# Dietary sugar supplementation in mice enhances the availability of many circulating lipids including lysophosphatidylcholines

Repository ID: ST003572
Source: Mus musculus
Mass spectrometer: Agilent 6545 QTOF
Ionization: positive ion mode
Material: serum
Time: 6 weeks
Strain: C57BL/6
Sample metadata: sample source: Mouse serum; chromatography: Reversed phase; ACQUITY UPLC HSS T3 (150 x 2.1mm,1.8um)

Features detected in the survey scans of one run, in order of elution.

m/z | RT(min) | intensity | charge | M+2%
836.6 | 25.90 | 3.3e2 | - | -
744.5 | 25.90 | 2.9e2 | - | -
849.5 | 25.90 | 2.8e2 | - | -
488.4 | 25.93 | 3.4e2 | - | -
672.4 | 25.98 | 3.6e2 | - | -
283.3 | 25.99 | 9.3e2 | - | -
482.4 | 26.03 | 2.9e2 | - | -
239.2 | 26.10 | 4.9e2 | - | -
488.4 | 26.10 | 3.4e2 | - | -
700.4 | 26.12 | 3.3e2 | - | -
980.6 | 26.15 | 2.6e2 | - | -
744.5 | 26.16 | 2.7e2 | - | -
788.5 | 26.18 | 3.1e2 | - | -
864.5 | 26.18 | 3.0e2 | - | -
766.5 | 26.19 | 2.7e2 | - | -
239.2 | 26.23 | 4.1e2 | - | -
283.3 | 26.24 | 1.0e3 | - | -
488.4 | 26.25 | 3.6e2 | - | -
678.5 | 26.26 | 3.2e2 | - | -
239.2 | 26.28 | 4.8e2 | - | -
482.4 | 26.29 | 3.6e2 | - | -
722.5 | 26.33 | 2.7e2 | - | -
529.4 | 26.34 | 7.7e2 | - | -
788.5 | 26.37 | 2.7e2 | - | -
700.4 | 26.43 | 2.7e2 | - | -
369.4 | 26.47 | 6.6e2 | - | -
515.4 | 26.50 | 1.4e3 | - | -
482.4 | 26.52 | 3.6e2 | - | -
283.3 | 26.52 | 1.0e3 | - | -
478.4 | 26.52 | 3.9e2 | - | -
820.5 | 26.53 | 2.6e2 | - | -
952.6 | 26.63 | 2.9e2 | - | -
283.3 | 26.65 | 1.1e3 | - | -
515.4 | 26.67 | 1.3e3 | - | -
283.3 | 26.70 | 8.5e2 | - | -
820.5 | 26.76 | 3.1e2 | - | -
283.3 | 26.77 | 9.0e2 | - | -
864.5 | 26.77 | 2.9e2 | - | -
722.5 | 26.80 | 3.4e2 | - | -
980.6 | 26.80 | 3.1e2 | - | -
473.4 | 26.83 | 4.4e2 | - | -
227.2 | 26.83 | 3.7e2 | - | -
482.4 | 26.86 | 3.4e2 | - | -
515.4 | 26.91 | 1.5e3 | - | -
